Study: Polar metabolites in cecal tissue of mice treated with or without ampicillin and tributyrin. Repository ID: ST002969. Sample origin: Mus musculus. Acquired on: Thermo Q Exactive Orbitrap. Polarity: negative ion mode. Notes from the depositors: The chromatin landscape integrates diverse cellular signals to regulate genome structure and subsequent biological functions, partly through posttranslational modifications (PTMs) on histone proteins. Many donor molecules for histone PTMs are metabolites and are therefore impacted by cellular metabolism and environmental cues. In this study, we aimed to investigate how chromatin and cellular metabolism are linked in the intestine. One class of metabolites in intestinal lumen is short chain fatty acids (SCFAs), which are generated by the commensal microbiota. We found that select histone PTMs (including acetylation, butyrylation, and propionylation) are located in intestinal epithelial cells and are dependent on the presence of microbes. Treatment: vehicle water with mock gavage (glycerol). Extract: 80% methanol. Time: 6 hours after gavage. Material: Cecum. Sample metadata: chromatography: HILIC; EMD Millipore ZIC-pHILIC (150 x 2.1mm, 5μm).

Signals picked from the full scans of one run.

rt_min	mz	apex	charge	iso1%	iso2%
10.62	269.139	3.7e4	-	-	-
10.62	78.959	3.3e4	-	-	-
10.62	222.098	2.8e4	-	-	-
10.65	112.052	2.1e5	-	-	-
10.65	172.062	4.6e4	-	-	-
10.65	317.999	2.9e4	-	-	-
10.68	325.041	8.1e4	-	-	-
10.68	168.067	4.4e4	-	-	-
10.68	131.036	3.8e4	-	-	-
10.71	73.022	1.2e5	-	-	-
10.71	302.025	6.4e4	-	-	-
10.71	125.900	2.8e4	-	-	-
10.75	152.023	1.4e5	-	-	-
10.75	128.072	3.2e4	-	-	-
10.78	131.036	4.6e4	-	-	-
10.81	111.009	9.5e4	-	-	-
10.84	278.119	3.7e4	-	-	-
10.88	84.991	1.6e5	-	-	-
10.88	151.040	7.7e4	-	-	-
10.88	336.072	7.1e4	1	26	-
10.88	274.112	6.6e4	-	-	-
10.91	130.087	8.4e4	-	-	-
10.91	234.042	3.7e4	-	-	-
10.91	320.037	3.0e4	-	-	-
10.91	125.900	2.9e4	-	-	-
10.94	151.061	2.2e5	1	7	-
10.94	85.030	1.2e5	-	-	-
10.94	279.009	7.1e4	-	-	-
10.94	133.052	3.0e4	-	-	-
10.94	131.036	2.7e4	-	-	-
10.95	565.284	4.5e4	1	36	-
10.95	445.983	2.8e4	1	10	-
10.97	126.031	1.3e5	-	-	-
10.97	73.022	1.0e5	-	-	-
11.01	197.067	3.5e4	-	-	-
11.04	159.030	6.7e4	-	-	-
11.04	125.900	4.1e4	-	-	-
11.04	328.045	3.2e4	-	-	-
11.07	66.010	8.1e4	-	-	-
11.07	136.052	6.0e4	-	-	-
11.07	60.977	4.8e4	-	-	-
11.07	131.036	4.5e4	-	-	-
11.07	69.009	3.6e4	-	-	-
11.07	186.078	3.4e4	-	-	-
11.07	147.068	3.3e4	-	-	-
11.10	122.086	2.3e5	-	-	-
11.10	169.098	2.2e5	1	9	-
11.10	120.070	1.6e5	-	-	-
11.10	190.036	1.2e5	-	-	-
11.10	135.030	4.1e4	-	-	-
11.10	166.018	2.8e4	-	-	-
11.14	126.031	1.3e5	-	-	-
11.14	281.108	9.0e4	1	16	-
11.14	142.999	7.2e4	-	-	-
11.14	263.097	4.4e4	-	-	-
11.14	125.900	3.1e4	-	-	-
11.14	160.062	3.0e4	-	-	-
11.14	135.012	2.8e4	-	-	-
11.14	148.044	2.7e4	-	-	-
11.17	114.936	8.4e4	-	-	-
11.17	130.014	7.2e4	-	-	-
11.17	129.007	6.7e4	-	-	-
11.20	163.061	2.2e5	1	8	-
11.20	129.014	1.9e5	-	-	-
11.20	84.009	1.5e5	-	-	-
11.20	360.127	1.5e5	1	11	-
11.20	111.009	7.9e4	-	-	-
11.23	144.067	4.4e4	-	-	-
11.23	239.077	3.0e4	-	-	-
11.26	109.041	2.0e5	1	6	-
11.26	66.010	7.7e4	-	-	-
11.26	131.036	6.1e4	-	-	-
11.26	122.036	5.6e4	-	-	-
11.26	320.037	3.6e4	-	-	-
11.30	282.084	1.5e5	1	12	-
11.30	90.010	7.2e4	-	-	-
11.30	175.061	4.7e4	-	-	-
11.30	294.983	4.5e4	-	-	-
11.30	156.067	3.1e4	-	-	-
11.33	133.051	4.7e4	-	-	-
11.33	184.073	4.4e4	-	-	-
11.33	243.124	2.7e4	-	-	-
11.34	445.983	3.9e4	1	11	9
11.34	455.085	2.7e4	1	16	-
11.36	279.009	9.8e4	-	-	-
11.36	111.009	7.2e4	-	-	-
11.36	125.900	3.4e4	-	-	-
11.39	140.986	7.2e4	-	-	-
11.39	152.978	3.1e4	-	-	-
11.39	233.953	2.7e4	-	-	-
11.43	135.031	3.2e4	-	-	-
11.46	82.030	2.8e4	-	-	-
11.49	279.034	3.3e4	-	-	-
11.49	135.051	2.7e4	-	-	-
11.52	142.999	8.8e4	-	-	-
11.52	89.941	7.3e4	-	-	-
11.52	142.051	5.2e4	-	-	-
11.52	302.052	4.9e4	-	-	-
11.52	320.062	4.7e4	-	-	-
11.52	125.900	3.1e4	-	-	-
11.56	134.049	2.6e5	-	-	-
11.56	196.023	1.4e5	1	8	-
11.56	129.032	2.8e4	-	-	-
11.59	155.010	2.4e5	1	6	-
11.59	206.103	2.2e5	1	9	-
11.59	73.022	8.9e4	-	-	-
11.59	59.014	6.6e4	-	-	-
11.62	146.082	1.5e5	-	-	-
11.62	202.072	1.4e5	1	10	-
11.62	131.010	5.7e4	-	-	-
11.62	175.025	3.1e4	-	-	-
11.65	114.936	9.4e4	-	-	-
11.65	91.939	3.6e4	-	-	-
11.65	139.051	3.1e4	-	-	-
11.69	85.004	6.2e4	-	-	-
11.69	201.113	5.5e4	-	-	-
11.69	159.077	5.4e4	-	-	-
11.69	187.072	4.6e4	-	-	-
11.69	112.015	4.2e4	-	-	-
11.72	129.014	1.5e5	-	-	-
11.75	130.984	2.1e5	1	14	15
11.75	159.979	1.9e5	1	16	-
11.75	272.959	1.2e5	1	25	31
11.75	114.989	1.1e5	1	14	17
11.75	112.023	8.8e4	-	-	-
11.75	288.936	7.2e4	1	19	-
11.75	135.031	6.0e4	-	-	-
11.75	116.929	6.0e4	-	-	-
11.75	294.953	5.0e4	-	-	-
11.75	143.916	4.4e4	-	-	-
11.75	137.024	3.8e4	-	-	-
11.75	118.966	3.6e4	-	-	-
11.75	102.989	3.6e4	-	-	-
11.75	156.067	3.4e4	-	-	-
11.78	226.966	2.5e5	1	13	16
11.78	227.067	2.4e5	-	-	-
11.78	146.961	1.2e5	-	-	-
11.78	186.113	8.2e4	-	-	-
11.78	206.046	8.1e4	-	-	-
11.78	114.020	7.9e4	-	-	-
11.78	145.062	7.3e4	-	-	-
11.78	100.004	6.9e4	-	-	-
11.78	171.077	6.5e4	-	-	-
11.78	242.944	4.6e4	-	-	-
11.78	142.026	4.5e4	-	-	-
11.78	112.999	3.9e4	-	-	-
11.78	177.040	2.8e4	-	-	-
11.78	287.088	2.8e4	-	-	-
11.78	123.009	2.7e4	-	-	-
11.82	116.035	1.6e5	-	-	-
11.82	127.015	1.1e5	-	-	-
11.82	126.020	6.8e4	-	-	-
11.82	144.030	6.0e4	-	-	-
11.82	125.900	3.5e4	-	-	-
11.85	126.031	2.0e5	-	-	-
11.85	98.025	1.3e5	-	-	-
11.85	142.051	6.9e4	-	-	-
11.85	188.093	4.9e4	-	-	-
11.85	97.004	3.8e4	-	-	-
11.88	119.035	2.0e5	-	-	-
11.88	117.056	4.5e4	-	-	-
11.88	225.024	4.1e4	-	-	-
11.88	114.031	3.4e4	-	-	-
11.88	206.082	3.3e4	-	-	-
11.88	131.071	3.2e4	-	-	-
11.91	130.051	1.0e5	-	-	-
11.91	114.936	9.8e4	-	-	-
11.91	162.056	4.8e4	-	-	-
11.91	107.036	4.7e4	-	-	-
11.95	94.981	5.1e4	-	-	-
11.95	79.957	4.4e4	-	-	-
11.95	192.966	3.0e4	-	-	-
11.95	209.969	2.9e4	-	-	-
11.98	102.020	2.6e5	-	-	-
11.98	192.979	9.3e4	-	-	-
12.01	254.015	4.7e4	-	-	-
12.01	125.991	3.1e4	-	-	-
12.08	171.066	6.4e4	-	-	-
12.08	125.900	3.0e4	-	-	-
12.08	149.994	2.8e4	-	-	-
12.11	73.022	8.1e4	-	-	-
12.14	180.067	2.0e5	-	-	-
12.14	122.976	7.1e4	-	-	-
12.14	137.987	5.0e4	-	-	-
12.14	231.932	4.9e4	-	-	-
12.18	190.094	2.0e5	-	-	-
12.18	248.054	5.0e4	-	-	-
12.18	258.081	5.0e4	-	-	-
12.18	254.124	3.7e4	-	-	-
12.21	84.009	1.3e5	-	-	-
12.21	73.023	7.5e4	-	-	-
12.21	208.119	3.7e4	-	-	-
12.21	158.082	3.1e4	-	-	-
12.24	279.009	5.1e4	-	-	-
12.24	149.994	3.3e4	-	-	-
12.27	93.046	8.8e4	-	-	-
12.27	212.988	3.8e4	-	-	-
12.31	285.061	2.7e4	-	-	-
12.34	273.073	1.7e5	-	-	-
12.34	329.103	1.1e5	1	18	-
12.34	122.025	9.5e4	-	-	-
12.34	158.046	7.7e4	-	-	-
12.37	195.997	8.6e4	-	-	-
12.37	172.098	5.7e4	-	-	-
12.37	419.064	3.2e4	-	-	-
12.37	227.077	3.1e4	-	-	-
12.37	105.019	3.1e4	-	-	-
12.40	145.014	7.3e4	-	-	-
12.44	135.031	5.2e4	-	-	-
12.44	125.900	3.3e4	-	-	-
12.47	182.046	6.6e4	-	-	-
12.50	128.960	1.9e5	-	-	-
12.50	107.036	7.4e4	-	-	-
12.50	73.023	7.0e4	-	-	-
12.50	173.093	6.7e4	-	-	-
12.50	180.973	2.9e4	-	-	-
12.54	59.014	4.9e4	-	-	-
12.60	248.960	2.8e4	-	-	-
12.63	114.936	7.0e4	-	-	-
12.63	197.012	5.3e4	-	-	-
12.67	152.996	2.8e5	-	-	-
12.67	241.108	2.5e5	1	13	-
12.67	217.108	6.2e4	-	-	-
12.67	149.994	2.7e4	-	-	-
12.70	59.014	5.8e4	-	-	-
12.70	125.900	3.2e4	-	-	-
12.73	111.009	6.9e4	-	-	-
12.73	100.004	5.9e4	-	-	-
12.73	239.077	3.3e4	-	-	-
12.80	290.088	3.7e4	-	-	-
12.83	227.023	4.4e4	-	-	-
12.84	442.127	3.5e4	1	17	-
12.86	420.144	6.3e4	-	-	-
12.86	152.002	4.6e4	1	17	-
12.86	92.026	3.6e4	-	-	-
12.86	84.020	3.5e4	-	-	-
12.90	107.036	1.4e5	-	-	-
12.90	163.061	1.4e5	1	12	-
12.90	132.030	1.3e5	-	-	-
12.90	132.057	4.8e4	-	-	-
12.90	66.010	4.6e4	-	-	-
12.90	78.959	4.1e4	-	-	-
12.90	68.014	3.5e4	-	-	-
12.90	122.036	3.2e4	-	-	-
12.93	111.009	8.1e4	-	-	-
12.93	177.040	5.8e4	-	-	-
12.93	238.994	4.5e4	-	-	-
12.93	274.177	4.4e4	-	-	-
12.93	125.900	3.2e4	-	-	-
12.96	149.045	1.6e5	1	4	-
12.96	59.014	9.3e4	-	-	-
12.96	113.024	7.2e4	-	-	-
12.96	383.114	6.8e4	-	-	-
12.96	370.088	4.5e4	-	-	-
12.97	627.193	7.1e4	1	16	-
12.97	643.165	3.7e4	1	22	11
12.97	581.187	3.2e4	1	22	-
12.99	164.039	1.0e5	-	-	-
12.99	115.040	9.6e4	-	-	-
12.99	175.072	7.4e4	-	-	-
12.99	139.984	6.2e4	-	-	-
12.99	385.113	4.6e4	-	-	-
13.00	559.204	3.0e5	1	20	5
13.00	816.307	8.2e4	1	31	8
13.02	171.006	1.5e5	-	-	-
13.02	114.936	5.7e4	-	-	-
13.02	149.994	3.2e4	-	-	-
13.02	132.066	3.0e4	-	-	-
13.02	170.052	2.9e4	-	-	-
13.02	125.900	2.7e4	-	-	-
13.05	226.049	4.0e4	-	-	-
13.05	162.041	3.9e4	-	-	-
13.05	230.020	3.5e4	-	-	-
13.06	644.268	2.2e5	1	22	5
13.06	712.256	6.8e4	1	22	-
13.06	455.153	6.1e4	1	13	-
13.06	690.274	2.9e4	1	25	-
13.06	728.228	2.9e4	1	23	18
13.06	471.127	2.8e4	1	15	-
13.09	387.165	3.0e5	1	14	-
13.09	318.096	3.7e4	-	-	-
13.09	328.097	3.0e4	-	-	-
13.09	266.089	2.8e4	-	-	-
13.09	775.338	1.2e5	1	27	8
13.09	797.320	6.8e4	1	31	8
13.09	813.294	3.1e4	1	29	15
13.12	170.021	1.6e5	-	-	-
13.12	89.037	3.4e4	-	-	-
13.12	209.067	3.1e4	-	-	-
13.12	310.125	2.9e4	-	-	-
13.12	784.150	7.7e4	1	35	8
13.15	179.056	2.6e5	1	7	-
13.15	112.052	1.7e5	-	-	-
13.15	111.009	1.1e5	-	-	-
13.15	228.081	3.7e4	-	-	-
13.15	175.061	3.3e4	-	-	-
13.15	540.217	9.9e4	1	18	4
13.15	649.304	9.3e4	1	26	6
13.15	556.191	5.6e4	1	21	8
13.15	671.289	4.5e4	1	23	-
13.15	518.234	4.2e4	1	20	-
13.15	780.374	3.0e4	1	32	7
13.18	103.999	1.3e5	-	-	-
13.18	200.023	3.7e4	-	-	-
13.19	693.269	3.2e4	1	27	-
13.19	687.260	3.0e4	1	20	10
13.19	709.243	2.8e4	1	20	10
13.21	125.018	9.1e4	-	-	-
13.21	131.059	5.4e4	-	-	-
13.21	261.131	4.5e4	-	-	-
13.21	190.072	3.3e4	-	-	-
13.22	654.341	3.0e4	1	23	-
13.24	170.997	2.3e5	-	-	-
13.24	299.087	8.8e4	-	-	-
13.24	281.061	5.4e4	-	-	-
13.24	215.040	3.1e4	-	-	-
13.25	586.096	7.3e4	1	21	3
13.25	452.139	7.1e4	1	13	9
13.25	545.254	2.8e4	1	18	-
13.28	83.025	2.2e5	-	-	-
13.28	145.052	6.6e4	-	-	-
13.28	214.023	5.7e4	-	-	-
13.28	92.026	4.4e4	-	-	-
13.28	132.057	4.3e4	-	-	-
13.28	244.042	3.2e4	-	-	-
13.28	341.150	3.1e4	-	-	-
13.31	87.045	1.5e5	-	-	-
13.31	125.900	3.3e4	-	-	-
13.31	215.092	3.2e4	-	-	-
13.34	131.035	1.2e5	-	-	-
13.34	94.981	1.2e5	-	-	-
13.34	137.987	6.2e4	-	-	-
13.34	167.013	6.0e4	-	-	-
13.34	238.128	4.8e4	-	-	-
13.34	206.031	3.9e4	-	-	-
13.34	152.044	3.7e4	-	-	-
13.34	338.197	2.7e4	-	-	-
13.34	243.062	2.7e4	-	-	-
13.34	236.005	2.7e4	-	-	-
13.37	111.009	1.3e5	-	-	-
13.37	143.035	9.9e4	-	-	-
13.37	142.999	9.1e4	-	-	-
13.37	133.014	5.3e4	-	-	-
13.37	271.102	4.7e4	-	-	-
13.37	125.900	3.6e4	-	-	-
13.37	283.068	3.3e4	-	-	-
13.37	112.988	3.1e4	-	-	-
13.37	99.045	2.9e4	-	-	-
13.41	74.025	1.9e5	-	-	-
13.41	88.004	6.1e4	-	-	-
13.41	254.015	4.5e4	-	-	-
13.41	144.030	3.1e4	-	-	-
13.41	122.058	2.9e4	-	-	-
13.44	59.014	1.4e5	-	-	-
13.44	72.009	1.2e5	-	-	-
13.44	292.016	4.9e4	-	-	-
13.44	269.050	3.8e4	-	-	-
13.44	127.999	3.4e4	-	-	-
13.44	77.029	3.4e4	-	-	-
13.44	232.031	2.7e4	-	-	-
13.44	92.048	2.7e4	-	-	-
13.47	172.958	2.0e5	-	-	-
13.47	186.038	1.7e5	-	-	-
13.47	138.020	1.6e5	1	8	-
13.47	94.981	1.2e5	-	-	-
13.47	116.929	7.6e4	-	-	-
13.47	217.046	6.4e4	-	-	-
13.47	191.049	4.5e4	-	-	-
13.47	218.963	4.2e4	-	-	-
13.47	259.091	4.1e4	-	-	-
13.47	166.062	3.4e4	-	-	-
13.47	242.103	2.7e4	-	-	-
13.50	130.023	4.5e4	-	-	-
13.50	122.072	2.9e4	-	-	-
13.53	196.000	2.3e5	1	8	-
13.53	165.040	1.2e5	-	-	-
13.53	84.991	9.8e4	-	-	-
13.53	135.971	4.7e4	-	-	-
13.53	125.900	4.5e4	-	-	-
13.53	178.072	4.3e4	-	-	-
13.53	226.966	3.4e4	-	-	-
13.53	243.124	3.1e4	-	-	-
13.57	191.056	1.7e5	1	9	-
13.57	140.919	1.4e5	-	-	-
13.57	181.029	7.1e4	-	-	-
13.57	270.946	6.7e4	-	-	-
13.57	184.061	4.2e4	-	-	-
13.57	220.007	3.4e4	-	-	-
13.57	86.000	2.7e4	-	-	-
13.57	222.049	2.7e4	-	-	-
13.60	142.917	1.3e5	-	-	-
13.60	149.045	8.1e4	-	-	-
13.60	272.944	7.0e4	-	-	-
13.60	154.018	6.1e4	-	-	-
13.60	203.092	5.4e4	-	-	-
13.60	203.017	4.2e4	-	-	-
13.60	155.066	4.0e4	-	-	-
13.63	66.010	5.3e4	-	-	-
13.63	68.014	5.2e4	-	-	-
13.63	65.998	3.8e4	-	-	-
